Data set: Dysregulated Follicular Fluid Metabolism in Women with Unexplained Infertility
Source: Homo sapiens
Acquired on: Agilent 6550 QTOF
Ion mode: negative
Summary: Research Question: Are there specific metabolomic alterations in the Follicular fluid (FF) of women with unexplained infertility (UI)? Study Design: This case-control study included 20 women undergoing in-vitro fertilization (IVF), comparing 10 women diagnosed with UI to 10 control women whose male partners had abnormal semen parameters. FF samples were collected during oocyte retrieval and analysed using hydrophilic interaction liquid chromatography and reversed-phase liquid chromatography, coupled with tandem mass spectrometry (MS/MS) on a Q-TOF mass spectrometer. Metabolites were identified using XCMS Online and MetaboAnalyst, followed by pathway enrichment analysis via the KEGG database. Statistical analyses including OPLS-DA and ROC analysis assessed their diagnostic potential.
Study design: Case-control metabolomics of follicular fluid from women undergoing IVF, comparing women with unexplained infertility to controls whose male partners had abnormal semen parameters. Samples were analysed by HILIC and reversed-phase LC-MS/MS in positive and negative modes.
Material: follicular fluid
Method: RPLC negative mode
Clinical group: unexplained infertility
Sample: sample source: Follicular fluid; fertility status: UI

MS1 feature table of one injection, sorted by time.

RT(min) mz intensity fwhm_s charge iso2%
1.87 280.9843 8.5e2 8 - -
1.87 241.1162 7.8e2 15 - -
1.87 258.8182 6.1e2 21 - -
1.87 281.0984 4.4e2 4 - -
1.87 261.8126 3.7e2 8 - -
1.87 257.1011 3.1e2 8 - -
1.89 257.1476 5.7e2 12 - -
1.89 218.9885 5.5e2 12 - -
1.89 349.1051 5.1e2 13 - -
1.89 319.0927 3.5e2 6 - -
1.89 260.7837 3.4e2 6 - -
1.89 256.0967 3.2e2 13 - -
1.90 425.1931 4.1e2 19 - -
1.90 198.9991 3.6e2 12 - -
1.92 164.0366 6.3e2 15 - -
1.92 295.0861 5.1e2 6 - -
1.92 193.0505 4.0e2 11 - -
1.92 154.9921 3.7e2 11 - -
1.94 256.7665 5.7e2 35 - -
1.94 312.9883 4.4e2 8 - -
1.94 170.9439 4.3e2 23 - -
1.94 182.9538 3.4e2 15 - -
1.94 202.8268 2.5e2 12 - -
1.95 241.1127 9.6e2 9 - -
1.95 172.0965 5.3e2 16 - -
1.95 333.1090 5.1e2 15 - -
1.95 121.9198 3.0e2 11 - -
1.95 351.1055 2.9e2 8 - -
1.99 214.1063 1.1e3 18 - -
1.99 178.8783 3.0e2 12 - -
2.03 220.8437 7.7e2 68 - -
2.03 154.9498 7.5e2 12 - -
2.03 209.0071 5.2e2 18 - -
2.03 116.9933 5.1e2 20 - -
2.03 234.8575 4.4e2 10 - -
2.03 186.8719 4.4e2 23 - -
2.03 268.9129 4.0e2 29 - -
2.03 207.0670 4.0e2 17 - -
2.03 135.8930 3.9e2 20 - -
2.04 354.0605 1.4e3 9 - -
2.04 204.9877 6.8e2 17 - -
2.04 162.0182 6.8e2 143 - -
2.04 112.9356 6.6e2 35 - -
2.04 160.9149 5.7e2 7 - -
2.04 116.0698 4.2e2 20 - -
2.04 130.0861 3.2e2 12 - -
2.06 168.0408 1.2e3 13 - -
2.06 350.0280 1.0e3 7 - -
2.06 288.9743 7.4e2 37 - -
2.06 302.0991 6.7e2 9 - -
2.06 165.8365 5.0e2 45 - -
2.06 264.9896 4.3e2 24 - -
2.06 268.7984 4.3e2 21 - -
2.06 168.9485 4.1e2 22 - -
2.06 179.8400 3.3e2 10 - -
2.08 110.9074 8.3e2 47 - -
2.08 176.8991 7.0e2 21 - -
2.08 170.9868 5.8e2 53 - -
2.08 344.9765 5.4e2 41 - -
2.08 317.0059 3.7e2 11 - -
2.08 224.9934 3.4e2 14 - -
2.08 278.9880 3.3e2 17 - -
2.09 280.9815 1.5e3 57 - -
2.09 143.8847 6.6e2 9 - -
2.09 152.9928 5.7e2 9 - -
2.09 146.0238 5.2e2 31 - -
2.09 407.9880 3.8e2 7 - -
2.09 190.8906 3.8e2 9 - -
2.09 256.9835 3.2e2 10 - -
2.11 311.8779 1.1e3 11 - -
2.11 232.9239 7.6e2 12 - -
2.11 192.9901 5.9e2 20 - -
2.11 243.1220 5.1e2 19 - -
2.11 379.0838 4.2e2 19 - -
2.13 189.1109 6.6e2 28 - -
2.13 178.9910 5.6e2 31 - -
2.13 192.8774 4.9e2 16 - -
2.13 253.8244 4.3e2 44 - -
2.13 282.9815 3.7e2 9 - -
2.14 211.0413 7.1e2 21 - -
2.14 115.9194 5.6e2 31 - -
2.14 264.7793 4.4e2 24 - -
2.14 308.9950 3.2e2 10 - -
2.14 281.1015 2.7e2 10 - -
2.18 192.9308 9.4e2 89 - -
2.18 172.9565 6.1e2 73 - -
2.18 194.9270 5.0e2 50 - -
2.18 232.9841 4.2e2 19 - -
2.18 194.9879 4.0e2 9 - -
2.18 225.1116 3.5e2 10 - -
2.19 173.8337 7.7e2 16 - -
2.19 232.9265 7.4e2 14 - -
2.21 222.8407 5.9e2 28 - -
2.21 300.9922 5.2e2 10 - -
2.21 204.8235 4.9e2 28 - -
2.23 158.8929 7.6e2 30 - -
2.23 182.9532 3.0e2 6 - -
2.24 154.9584 6.1e2 7 - -
2.24 217.8465 4.6e2 9 - -
2.24 179.8386 3.0e2 5 - -
2.26 201.1118 6.5e2 28 - -
2.26 164.9263 5.5e2 60 - -
2.28 207.8316 3.9e2 10 - -
2.28 344.9815 3.8e2 14 - -
2.29 174.9201 9.8e2 63 - -
2.31 213.9625 3.3e2 11 - -
2.31 330.9834 2.8e2 10 - -
2.33 154.9918 5.3e2 14 - -
2.36 262.1067 7.1e2 32 - -
2.36 125.8718 6.5e2 20 - -
2.36 228.8597 4.5e2 22 - -
2.36 193.0858 3.3e2 7 - -
2.38 142.9477 6.4e2 132 - -
2.38 159.1012 6.1e2 20 - -
2.38 128.0340 4.4e2 19 - -
2.38 202.8009 4.0e2 10 - -
2.40 134.9167 6.9e2 22 - -
2.40 262.1026 6.7e2 8 - -
2.40 349.1017 4.6e2 32 - -
2.41 209.0050 2.8e2 11 - -
2.43 256.7660 4.7e2 19 - -
2.43 206.8614 3.4e2 6 - -
2.45 168.9480 4.8e2 28 - -
2.45 200.9183 4.4e2 20 - -
2.45 783.4328 4.2e2 23 - -
2.45 252.9423 4.0e2 8 - -
2.46 256.8205 4.4e2 9 - -
2.46 266.9812 4.2e2 11 - -
2.46 220.9251 3.6e2 12 - -
2.46 187.0051 3.5e2 8 - -
2.48 317.0733 4.4e2 12 - -
2.48 220.9279 4.1e2 28 - -
2.50 179.8398 4.9e2 11 - -
2.50 315.0774 4.3e2 10 - -
2.51 201.1116 4.8e2 16 - -
2.55 242.9874 6.8e2 14 - -
2.55 220.8075 4.1e2 35 - -
2.57 174.9204 9.6e2 19 - -
2.57 218.9880 3.8e2 10 - -
2.58 268.7988 4.7e2 28 - -
2.58 356.9946 2.9e2 11 - -
2.58 261.8121 2.9e2 10 - -
2.60 270.9085 6.8e2 39 - -
2.60 254.9844 5.3e2 18 - -
2.60 130.9909 5.2e2 33 - -
2.62 279.0956 2.6e2 10 - -
2.63 192.9898 6.3e2 14 - -
2.63 243.1231 4.4e2 8 - -
2.63 344.9772 4.1e2 21 - -
2.63 224.9961 3.9e2 10 - -
2.63 218.8067 3.5e2 14 - -
2.65 379.1128 7.2e2 13 - -
2.65 112.9047 4.1e2 7 - -
2.67 173.8360 7.1e2 40 - -
2.67 162.9999 5.5e2 11 - -
2.67 278.9857 3.7e2 5 - -
2.68 208.9038 8.4e2 7 - -
2.68 228.9891 4.2e2 6 - -
2.68 169.0116 3.4e2 14 - -
2.70 381.0757 4.5e2 9 - -
2.70 222.8411 4.4e2 20 - -
2.70 136.8652 4.0e2 9 - -
2.70 246.9974 3.8e2 11 - -
2.74 174.9169 6.1e2 17 - -
2.74 175.8390 4.7e2 7 - -
2.74 315.0755 3.7e2 7 - -
2.75 232.9250 7.8e2 29 - -
2.75 234.9303 7.4e2 235 - -
2.75 204.9880 7.3e2 24 - -
2.75 256.8211 6.1e2 24 - -
2.75 165.8363 6.0e2 50 - -
2.75 228.8407 3.2e2 12 - -
2.77 158.8922 7.5e2 52 - -
2.77 160.9148 6.2e2 38 - -
2.77 170.9444 2.9e2 6 - -
2.77 298.9764 2.8e2 18 - -
2.79 309.1024 4.8e2 8 - -
2.79 276.9889 3.2e2 7 - -
2.79 190.8866 3.1e2 11 - -
2.80 156.9534 1.4e3 166 - -
2.80 126.9028 4.2e2 17 - -
2.80 159.1019 3.2e2 11 - -
2.82 266.9828 4.1e2 18 - -
2.84 220.8087 3.8e2 12 - -
2.85 172.9246 1.2e3 105 - -
2.85 390.9992 3.5e2 13 - -
2.87 110.9076 7.8e2 18 - -
2.87 208.9023 6.8e2 16 - -
2.87 292.9861 4.0e2 11 - -
2.89 192.8847 5.5e2 53 - -
2.92 179.8405 9.1e2 6 - -
2.92 152.8810 7.7e2 31 - -
2.92 338.9720 6.5e2 10 - -
2.92 171.8321 5.8e2 52 - -
2.92 135.8934 5.8e2 93 - -
2.92 175.8362 5.2e2 54 - -
2.92 286.0804 4.2e2 9 - -
2.94 228.1213 2.8e3 27 - -
2.94 220.8429 6.0e2 18 - -
2.94 200.9197 3.0e2 6 - -
2.96 130.0863 8.0e2 26 - -
2.97 244.9852 4.7e2 24 - -
2.97 348.8870 4.6e2 46 - -
2.97 204.8243 4.1e2 16 - -
2.97 130.9916 3.6e2 11 - -
2.99 154.9477 9.2e2 34 - -
2.99 256.7664 5.3e2 52 - -
2.99 220.9251 4.2e2 19 - -
2.99 379.0811 3.4e2 7 - -
2.99 185.8754 2.6e2 13 - -
3.01 134.9162 6.4e2 6 - -
3.01 327.2038 5.3e2 35 - -
3.02 309.0990 6.3e2 25 - -
3.04 377.0828 7.0e2 39 - -
3.04 152.8796 7.0e2 10 - -
3.04 270.9076 6.7e2 52 - -
3.04 262.7811 6.1e2 23 - -
3.04 258.8178 5.9e2 63 - -
3.04 118.0283 5.5e2 44 - -
3.04 264.9887 5.1e2 61 - -
3.04 190.8883 3.7e2 9 - -
3.04 290.9858 2.9e2 9 - -
3.06 346.8874 7.6e2 55 - -
3.06 268.9846 3.8e2 7 - -
3.06 314.9874 3.6e2 9 - -
3.06 170.9432 3.4e2 11 - -
3.07 304.9831 4.0e2 20 - -
3.07 286.9904 3.3e2 11 - -
3.07 258.7624 3.2e2 10 - -
3.11 377.0781 5.1e2 8 - -
3.11 373.0041 3.6e2 6 - -
3.13 210.9004 5.0e2 9 - -
3.13 218.8071 4.4e2 21 - -
3.13 173.1161 4.3e2 18 - -
3.14 220.9845 5.0e2 12 - -
3.14 154.9583 4.4e2 8 - -
3.14 322.9900 4.2e2 16 - -
3.14 264.7801 3.7e2 7 - -
3.16 132.8669 1.2e3 21 - -
3.16 243.1210 4.8e2 22 - -
3.16 162.9991 4.0e2 8 - -
3.16 292.9835 3.5e2 8 - -
3.16 286.9113 3.0e2 10 - -
3.18 256.8215 7.4e2 72 - -
3.18 193.0859 5.9e2 29 - -
3.18 222.8417 5.6e2 9 - -
3.18 198.9530 3.1e2 24 - -
3.19 232.9248 9.4e2 19 - -
3.19 177.8404 5.7e2 71 - -
3.19 136.8627 5.1e2 20 - -
3.19 298.9934 4.7e2 22 - -
3.19 358.9945 4.2e2 8 - -
3.21 208.9035 7.4e2 5 - -
3.21 318.9853 4.5e2 5 - -
3.21 209.8320 4.2e2 25 - -
3.23 406.8995 1.4e3 133 - -
3.23 174.9205 9.8e2 91 - -
3.23 266.7975 3.5e2 13 - -
3.23 194.9886 2.8e2 10 - -
3.24 164.9261 6.0e2 23 - -
3.24 200.9194 4.6e2 11 - -
3.24 261.8121 3.8e2 16 - -
3.26 254.9859 6.0e2 32 - -
3.26 210.9307 5.4e2 23 - -
3.26 165.8366 4.9e2 33 - -
3.26 180.9836 4.4e2 9 - -
3.26 326.9875 4.0e2 19 - -
3.26 274.9941 3.3e2 8 - -
3.26 196.8769 3.1e2 12 - -
3.29 186.0537 1.8e3 21 - -
3.29 208.9317 1.3e3 63 - -
3.29 220.8440 9.4e2 29 - -
3.31 158.9188 6.5e2 32 - -
3.31 373.0069 4.1e2 6 - -
3.31 220.8085 4.0e2 7 - -
3.33 154.9484 8.1e2 9 - -
3.33 267.0503 6.9e2 31 - -
3.33 204.8246 4.5e2 25 - -
3.33 270.9806 4.3e2 18 - -
3.33 306.9977 3.8e2 11 - -
3.33 408.8977 3.3e2 8 - -
3.33 218.9308 3.1e2 8 - -
3.34 143.0659 8.1e2 12 - -
3.34 346.8855 7.6e2 15 - -
3.34 187.0568 3.5e2 7 - -
3.36 259.8141 2.2e3 256 - -
3.36 338.9717 8.5e2 67 - -
3.36 302.9898 5.2e2 9 - -
3.36 186.8730 4.3e2 10 - -
3.36 168.9480 4.1e2 21 - -
3.36 320.9912 3.3e2 9 - -
3.38 377.0869 5.4e2 12 - -
3.38 182.9519 3.9e2 14 - -
3.38 232.9828 2.7e2 9 - -
3.39 210.9008 6.7e2 9 - -
3.39 208.9012 6.1e2 6 - -
3.39 218.9280 4.6e2 15 - -
3.39 286.9893 3.8e2 13 - -
3.39 252.9426 3.8e2 21 - -
3.41 172.9560 7.5e2 90 - -
3.41 170.8835 4.3e2 19 - -
3.43 208.9333 1.3e3 21 - -
3.43 132.8676 1.0e3 11 - -
3.47 150.8607 8.5e2 9 - -
3.47 300.9922 4.3e2 14 - -
3.47 121.0284 3.8e2 8 - -
3.47 226.9929 3.4e2 9 - -
3.47 202.8017 3.4e2 7 - -
3.47 168.9897 3.0e2 13 - -
3.50 150.8853 1.0e3 74 - -
3.50 318.9869 4.7e2 11 - -
3.52 230.9852 8.4e2 37 - -
3.52 248.9963 6.0e2 17 - -
3.52 208.9041 5.4e2 5 - -
3.52 155.9091 4.7e2 21 - -
3.54 192.8843 6.6e2 30 - -
3.54 266.9822 4.9e2 8 - -
3.54 170.9872 4.7e2 11 - -
3.54 326.9909 3.0e2 8 - -
3.55 272.9956 2.8e2 8 - -
3.57 331.9180 3.6e2 7 - -
3.57 212.9986 3.0e2 11 - -
3.59 223.8379 1.4e3 127 - -
3.59 194.9286 4.2e2 30 - -
3.60 240.9897 3.4e2 5 - -
3.62 190.8881 4.1e2 7 - -
3.62 283.0007 4.1e2 7 - -
3.62 178.9924 3.9e2 25 - -
3.64 270.9840 3.8e2 12 - -
3.67 152.8798 5.8e2 36 - -
3.67 220.8064 3.7e2 23 - -
3.67 318.9927 3.3e2 17 - -
3.67 125.8696 3.1e2 6 - -
3.69 132.8819 1.6e3 10 - -
3.69 306.9966 4.1e2 8 - -
3.69 268.7986 4.0e2 15 - -
3.70 230.9854 9.2e2 30 - -
3.70 220.8416 7.6e2 12 - -
3.70 207.0049 5.0e2 7 - -
3.70 166.9920 3.9e2 13 - -
3.70 278.9862 3.7e2 15 - -
3.70 164.9270 3.7e2 11 - -
3.72 112.9354 7.8e2 34 - -
3.72 312.9875 3.4e2 17 - -
3.74 192.9307 9.1e2 68 - -
3.74 162.0151 4.8e2 9 - -
3.74 200.9205 4.1e2 12 - -
3.74 294.9826 3.6e2 13 - -
3.75 268.7956 3.5e2 15 - -
3.77 154.9477 7.5e2 25 - -
3.77 282.9801 5.0e2 21 - -
3.77 236.9878 4.9e2 15 - -
3.79 130.9234 9.1e2 45 - -
3.79 270.9057 5.5e2 30 - -
3.79 268.0652 4.2e2 28 - -
3.80 256.7659 4.9e2 20 - -
3.82 180.9858 7.0e2 16 - -
3.82 262.9892 4.8e2 14 - -
3.82 112.9042 4.4e2 33 - -
3.82 384.9957 3.2e2 10 - -
3.82 200.9968 3.1e2 7 - -
3.86 232.9235 1.1e3 56 - -
3.86 187.0961 7.3e2 47 - -
3.86 270.9084 6.4e2 8 - -
3.86 331.9202 3.8e2 11 - -
3.86 170.8798 3.2e2 14 - -
3.87 316.8754 9.2e2 89 - -
3.87 207.8347 7.8e2 9 - -
3.87 160.9147 6.2e2 71 - -
3.87 253.8245 4.8e2 80 - -
3.87 266.7976 4.1e2 15 - -
3.89 236.0941 2.4e3 20 - -
3.89 159.8578 5.8e2 17 - -
3.89 262.7808 5.5e2 57 - -
3.89 158.9165 5.4e2 10 - -
3.89 204.8239 4.2e2 11 - -
3.89 334.9911 3.5e2 12 - -
3.91 164.9247 6.6e2 9 - -
3.91 322.9901 5.2e2 20 - -
3.91 246.9972 4.7e2 13 - -
3.91 202.9935 3.9e2 9 - -
3.92 162.9991 6.6e2 32 - -
3.92 211.0964 6.3e2 18 - -
3.92 329.0028 4.8e2 9 - -
3.92 198.9970 3.7e2 23 - -
3.92 272.9957 3.5e2 17 - -
3.94 132.8798 1.8e3 12 - -
3.94 204.9880 6.5e2 82 - -
3.94 136.8626 5.9e2 30 - -
3.94 252.9418 4.6e2 24 - -
3.94 240.9898 4.5e2 15 - -
3.94 417.0023 3.5e2 12 - -
3.96 207.0089 6.9e2 16 - -
3.96 178.9925 6.0e2 12 - -
3.96 242.0799 4.5e2 11 - -
3.96 332.9161 2.6e2 11 - -
3.97 158.8919 7.2e2 50 - -
3.97 284.9979 5.0e2 23 - -
3.97 372.9945 4.4e2 6 - -
3.97 374.9892 4.4e2 10 - -
